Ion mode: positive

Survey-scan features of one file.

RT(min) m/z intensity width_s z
4.29 435.226 7.2e0 5 -
4.30 636.239 3.7e1 2 -
4.30 598.692 3.1e1 5 -
4.30 325.043 2.6e1 3 -
4.30 533.168 2.3e1 3 -
4.30 563.208 1.6e1 4 -
4.30 536.231 3.1e1 3 -
4.32 279.171 3.9e1 3 -
4.32 578.162 1.2e1 5 -
4.33 918.383 1.4e1 2 -
4.33 112.961 1.1e1 5 -
4.33 102.013 5.1e0 6 -
4.34 186.956 2.9e1 4 -
4.34 154.989 1.1e1 4 -
4.35 186.960 4.0e1 9 -
4.35 815.214 2.5e1 3 -
4.35 612.169 2.4e1 5 -
4.35 158.002 1.4e1 5 -
4.35 115.967 1.2e1 11 -
4.35 151.040 8.1e0 3 -
4.36 128.953 4.2e1 22 -
4.36 141.959 3.6e1 14 -
4.36 332.222 1.5e1 4 -
4.36 110.020 1.2e1 7 -
4.37 112.016 2.0e1 4 -
4.37 373.240 1.1e1 2 -
4.38 355.114 3.0e1 4 -
4.39 756.191 3.7e1 4 -
4.39 799.146 2.5e1 3 -
4.39 433.122 1.3e1 4 -
4.39 581.155 9.1e0 4 -
4.40 376.084 2.1e1 3 -
4.41 771.191 3.7e1 4 -
4.41 1574.428 4.7e1 3 -
4.41 651.631 3.5e1 2 -
4.41 809.200 1.8e1 3 -
4.42 559.051 2.8e1 5 -
4.42 843.141 2.1e1 3 -
4.42 649.149 1.9e1 5 -
4.42 653.155 1.5e1 3 -
4.43 1466.314 2.7e1 4 -
4.43 683.104 2.0e1 3 -
4.44 111.980 1.6e1 10 -
4.45 580.170 2.0e1 5 -
4.46 566.137 1.3e1 4 -
4.46 209.079 1.1e1 5 -
4.46 143.965 9.2e0 3 -
4.48 737.415 2.1e1 5 -
4.49 737.081 4.5e1 4 -
4.49 577.167 3.6e1 4 -
4.50 536.232 3.0e1 6 -
4.50 112.014 1.7e1 5 -
4.50 156.971 1.6e1 3 -
4.51 186.965 3.3e1 3 -
4.51 110.019 1.6e1 2 -
4.51 112.964 1.0e1 4 -
4.51 235.178 9.1e0 5 -
4.52 682.133 2.7e1 4 -
4.52 154.990 1.3e1 4 -
4.52 182.974 8.6e0 4 -
4.52 654.152 3.2e1 2 -
4.52 158.005 1.6e1 12 -
4.54 698.119 6.1e0 3 -
4.55 141.959 3.6e1 7 -
4.55 711.157 1.9e1 4 -
4.55 532.046 1.1e1 4 -
4.57 117.939 7.1e0 6 -
4.58 128.956 3.8e1 5 -
4.58 110.017 1.7e1 3 -
4.58 184.982 1.2e1 4 -
4.58 100.508 1.1e1 12 -
4.58 159.961 9.1e0 6 -
4.59 756.303 1.7e1 5 -
4.59 130.006 1.1e1 3 -
4.60 115.963 1.0e1 3 -
4.61 462.259 1.5e1 2 -
4.63 163.135 4.2e1 4 -
4.64 543.189 4.4e1 4 -
4.64 141.962 3.6e1 5 -
4.64 110.019 1.0e1 6 -
4.64 817.234 7.1e0 5 -
4.65 137.062 4.6e1 3 -
4.66 596.169 3.4e1 6 -
4.66 171.997 1.2e1 6 -
4.67 667.188 1.6e1 5 -
4.68 305.980 1.7e1 4 -
4.68 307.990 1.6e1 2 -
4.68 148.050 3.0e1 3 -
4.68 332.158 1.7e1 4 -
4.69 110.016 1.3e1 4 -
4.69 561.157 1.0e1 7 -
4.71 754.270 1.8e1 3 -
4.71 115.967 1.5e1 15 -
4.72 111.518 7.1e0 4 -
4.73 114.967 6.1e0 4 -
4.74 594.277 6.1e0 5 -
4.75 112.015 2.2e1 9 -
4.75 110.021 1.5e1 6 -
4.75 114.967 6.1e0 4 -
4.76 344.258 3.5e1 3 -
4.76 158.001 1.3e1 9 -
4.77 578.146 2.3e1 4 -
4.77 117.938 8.1e0 3 -
4.77 480.128 8.1e0 2 -
4.77 112.519 5.1e0 5 -
4.77 140.988 4.1e0 4 -
4.78 186.957 3.9e1 13 -
4.78 171.998 1.6e1 5 -
4.79 158.005 2.2e1 4 -
4.79 607.166 1.2e1 3 -
4.79 597.190 1.0e1 4 -
4.79 285.181 7.1e0 4 -
4.80 111.984 1.8e1 14 -
4.82 207.064 1.2e1 4 -
4.82 102.016 8.1e0 5 -
4.83 114.972 7.3e0 4 -
4.85 165.055 4.4e1 3 -
4.85 856.133 4.2e1 4 -
4.85 827.672 4.2e1 2 2
4.85 428.070 3.4e1 4 -
4.85 679.092 2.5e1 5 -
4.85 1604.462 1.6e1 2 -
4.85 849.231 1.1e1 5 -
4.85 760.216 7.1e0 5 -
4.86 1628.376 1.3e1 3 -
4.86 444.096 7.1e0 2 -
4.87 812.660 3.7e1 4 -
4.87 1597.342 2.5e1 4 -
4.88 787.211 3.0e1 4 -
4.88 769.192 2.4e1 4 -
4.88 797.123 5.1e0 5 -
4.89 914.107 2.0e1 3 -
4.90 946.309 1.7e1 2 -
4.90 169.978 1.0e1 4 -
4.90 341.136 1.4e1 5 -
4.90 465.110 1.2e1 7 -
4.93 158.003 2.3e1 9 -
4.93 111.984 2.0e1 5 -
4.93 607.154 1.4e1 6 -
4.93 819.219 1.0e1 4 -
4.94 102.014 1.1e1 9 -
4.95 110.017 1.8e1 9 -
4.95 156.967 8.1e0 4 -
4.96 177.054 2.6e1 5 -
4.96 795.177 1.1e1 4 -
4.96 182.959 9.1e0 5 -
4.97 112.017 1.8e1 11 -
4.97 568.183 1.6e1 4 -
4.97 596.286 1.5e1 4 -
4.98 624.285 3.9e1 13 -
4.98 171.993 1.3e1 5 -
5.00 112.964 8.6e0 5 -
5.01 141.960 4.4e1 26 -
5.01 207.100 2.9e1 4 -
5.02 546.119 2.4e1 3 -
5.03 534.207 1.5e1 7 -
5.03 570.819 1.1e1 3 -
5.03 209.150 9.8e0 4 -
5.03 702.169 8.0e0 5 -
5.04 493.144 3.2e1 3 -
5.04 145.932 1.4e1 4 -
5.05 589.204 3.3e1 4 -
5.05 339.071 6.1e0 5 -
5.06 677.175 1.3e1 4 -
5.07 112.959 1.1e1 4 -
5.07 130.008 9.4e0 8 -
5.07 100.508 1.1e1 19 -
5.08 158.011 1.4e1 5 -
5.08 348.072 1.0e1 5 -
5.08 117.936 9.3e0 4 -
5.08 139.986 9.3e0 4 -
5.10 184.982 7.1e0 5 -
5.11 442.234 4.2e1 4 -
5.11 145.051 2.0e1 3 -
5.12 479.113 1.8e1 4 -
5.12 378.249 1.0e1 2 -
5.12 373.121 5.1e0 4 -
5.12 596.260 1.3e1 7 -
5.13 177.051 1.1e1 4 -
5.15 186.957 4.5e1 8 -
5.15 112.016 2.1e1 15 -
5.15 117.970 4.4e0 6 -
5.15 137.995 4.1e0 4 -
5.16 113.963 4.7e1 5 -
5.16 393.206 1.7e1 5 -
5.16 159.968 1.3e1 9 -
5.16 786.209 1.0e1 3 -
5.16 100.011 4.1e0 4 -
5.16 1072.301 4.1e0 5 -
5.17 655.181 2.9e1 3 -
5.18 236.940 1.5e1 5 -
5.18 159.962 1.3e1 3 -
5.18 799.174 3.2e1 5 -
5.18 147.043 1.0e1 4 -
5.19 477.285 3.6e1 3 -
5.19 114.972 1.1e1 4 -
5.20 433.113 3.8e1 4 -
5.20 158.006 2.0e1 5 -
5.21 111.982 1.6e1 5 -
5.22 128.950 4.4e1 5 -
5.22 191.145 1.3e1 3 -
5.22 100.511 1.1e1 5 -
5.22 114.969 1.0e1 3 -
5.23 100.506 1.1e1 5 -
5.24 105.034 3.3e1 4 -
5.24 550.248 1.5e1 4 -
5.25 802.220 1.4e1 3 -
5.26 891.187 4.1e1 3 -
5.26 857.181 1.7e1 5 -
5.28 139.978 8.4e0 3 -
5.29 159.966 1.2e1 4 -
5.29 757.197 4.3e1 3 -
5.29 633.073 3.5e1 4 -
5.29 101.057 2.7e1 4 -
5.29 1007.226 2.3e1 4 -
5.29 129.050 2.0e1 3 -
5.29 983.259 1.9e1 4 -
5.29 713.233 1.9e1 4 -
5.30 1533.318 2.1e1 2 -
5.30 452.006 1.2e1 7 -
5.30 991.001 9.0e0 3 -
5.30 788.231 6.1e0 5 -
5.33 114.972 8.8e0 6 -
5.34 416.266 1.5e1 3 -
5.34 195.141 3.7e1 2 -
5.34 133.102 3.4e1 3 -
5.34 1092.273 5.3e0 4 -
5.37 158.002 1.8e1 6 -
5.37 139.990 1.2e1 3 -
5.39 835.261 3.5e1 6 -
5.39 818.193 4.1e0 3 -
5.39 741.201 9.9e0 4 -
5.40 817.200 4.1e0 7 -
5.41 347.080 2.0e1 3 -
5.42 520.227 4.3e1 5 -
5.42 112.960 1.6e1 7 -
5.43 169.974 1.6e1 3 -
5.43 303.889 6.1e0 4 -
5.44 115.967 2.1e1 8 -
5.45 521.241 1.4e1 3 -
5.46 491.120 3.1e1 4 -
5.46 139.986 1.2e1 4 -
5.46 565.158 9.1e0 4 -
5.48 112.014 2.8e1 8 -
5.48 509.135 2.1e1 5 -
5.48 143.957 9.6e0 5 -
5.49 520.226 1.6e1 3 -
5.49 435.238 5.1e0 5 -
5.50 115.966 1.6e1 8 -
5.50 171.997 1.3e1 5 -
5.52 169.980 1.6e1 9 -
5.52 817.250 8.1e0 4 -
5.53 177.054 2.3e1 5 -
5.53 396.074 1.1e1 4 -
5.54 761.225 2.9e1 4 -
5.54 714.203 2.6e1 4 -
5.54 653.198 1.6e1 4 -
5.54 111.519 8.8e0 10 -
5.54 176.967 6.5e0 4 -
5.55 447.229 1.1e1 5 -
5.56 597.165 1.4e1 5 -
5.56 556.158 1.0e1 5 -
5.56 751.060 1.0e1 3 -
5.56 680.183 8.1e0 4 -
5.58 158.003 2.2e1 4 -
5.58 371.108 7.1e0 4 -
5.58 127.038 7.1e0 2 -
5.59 112.956 1.0e1 5 -
5.59 819.214 7.1e0 4 -
5.61 141.964 4.2e1 4 -
5.61 145.930 1.9e1 9 -
5.61 110.520 7.1e0 5 -
5.61 199.995 6.1e0 4 -
5.63 112.016 2.9e1 21 -
5.65 563.285 2.0e1 3 -
5.65 184.987 1.1e1 5 -
5.65 111.523 1.0e1 3 -
5.66 721.211 1.3e1 5 -
5.66 998.277 7.1e0 6 -
5.67 114.972 1.0e1 7 -
5.68 111.985 2.3e1 12 -
5.68 115.964 1.5e1 8 -
5.69 303.893 8.1e0 4 -
5.70 112.515 4.1e0 11 -
5.72 141.961 4.0e1 9 -
5.72 671.187 1.4e1 4 -
5.72 130.000 7.0e0 4 -
5.72 141.956 3.6e1 5 -
5.72 285.168 2.1e1 3 -
5.73 997.323 7.1e0 4 -
5.74 447.225 6.1e0 3 -
5.76 430.005 1.5e1 4 -
5.76 241.888 1.0e1 5 -
5.76 766.206 3.4e0 4 -
5.77 159.961 1.2e1 4 -
5.78 330.083 3.3e1 6 -
5.78 102.028 9.0e0 6 -
5.78 131.973 6.1e0 3 -
5.79 659.158 2.0e1 5 -
5.79 154.993 1.6e1 5 -
5.79 140.996 7.1e0 12 -
5.80 580.132 4.6e1 3 -
5.81 169.981 1.5e1 7 -
5.82 407.168 1.7e1 4 -
5.83 754.250 2.3e1 3 -
5.83 158.001 1.7e1 8 -
5.84 309.227 6.1e0 7 -
5.85 227.027 3.3e1 3 -
5.89 121.027 3.3e1 3 -
5.89 515.248 2.0e1 4 -
5.89 100.508 1.5e1 15 -
5.89 171.993 1.3e1 4 -
5.90 233.986 3.4e1 3 -
5.90 1123.075 2.3e1 4 -
5.90 232.977 1.4e1 3 -
5.91 159.961 1.1e1 3 -
5.92 982.747 1.3e1 3 -
5.93 358.145 4.5e1 3 -
5.94 341.136 1.8e1 3 -
5.94 659.188 1.8e1 4 -
5.94 169.980 1.8e1 4 -
5.94 801.219 1.5e1 4 -
5.94 115.970 1.4e1 5 -
5.94 158.003 1.3e1 4 -
5.94 139.994 1.1e1 5 -
5.94 989.221 7.6e0 3 -
5.94 557.163 6.1e0 2 -
5.95 169.972 1.4e1 6 -
5.96 1136.950 1.1e1 5 -
5.96 688.181 8.1e0 3 -
5.97 687.190 3.4e1 3 -
5.97 171.994 1.6e1 5 -
5.98 139.988 1.0e1 7 -
5.98 285.168 7.1e0 5 -
6.00 100.510 1.5e1 7 -
6.00 112.955 1.0e1 5 -
6.00 110.018 2.0e1 7 -
6.00 130.011 7.4e0 3 -
6.01 186.959 4.7e1 15 -
6.01 182.961 1.5e1 4 -
6.02 145.932 1.4e1 7 -
6.03 184.987 9.3e0 4 -
6.04 469.116 4.2e1 4 -
6.04 631.170 3.0e1 3 -
6.04 111.987 1.6e1 4 -
6.04 111.515 8.1e0 6 -
6.05 700.184 3.3e1 3 -
6.05 111.521 8.1e0 5 -
6.05 271.184 7.1e0 3 -
6.06 775.200 3.9e1 6 -
6.06 143.962 1.2e1 14 -
6.06 949.261 4.4e0 3 -
6.07 114.970 1.1e1 15 -
6.07 823.302 7.1e0 4 -
6.08 761.197 2.4e1 4 -
6.08 158.000 2.0e1 5 -
6.08 102.007 4.1e0 6 -
6.09 497.150 1.0e1 5 -
6.09 765.219 1.0e1 4 -
6.09 102.023 9.3e0 4 -
6.10 145.936 1.6e1 6 -
6.10 158.006 1.3e1 4 -
6.10 493.132 9.1e0 7 -
6.10 116.973 5.1e0 5 -
6.11 671.189 3.0e1 4 -
6.11 527.152 1.3e1 5 -
6.11 154.997 9.1e0 4 -
6.11 201.017 6.1e0 4 -
6.11 124.959 4.1e0 4 -
6.13 925.076 9.1e0 4 -
6.13 707.214 4.1e0 4 -
6.14 111.985 2.4e1 8 -
6.14 115.964 1.0e1 5 -
6.16 112.959 1.4e1 6 -
6.17 1209.343 7.1e0 4 -
6.19 779.264 7.1e0 4 -
6.21 823.349 1.9e1 4 -
6.22 100.507 2.0e1 14 -
6.22 169.976 1.8e1 6 -
6.22 114.974 8.1e0 5 -
6.22 659.199 2.3e1 2 -
6.22 479.141 1.4e1 4 -
6.24 202.951 6.1e0 4 -
6.25 115.964 2.1e1 2 -
6.25 559.164 6.1e0 3 -
6.27 112.518 6.1e0 5 -
6.27 139.985 1.3e1 5 -
6.27 117.932 7.1e0 5 -
6.27 117.960 6.1e0 4 -
6.28 102.026 7.8e0 3 -
6.29 159.966 1.4e1 5 -
6.30 158.002 2.5e1 8 -
6.30 111.983 2.1e1 12 -
6.30 509.153 1.8e1 3 -
6.31 179.144 3.7e1 4 -
6.32 184.988 1.0e1 8 -
6.32 415.160 8.1e0 4 -
6.32 140.951 4.8e0 4 -
6.33 669.172 2.5e1 5 -
6.33 130.012 1.0e1 5 -
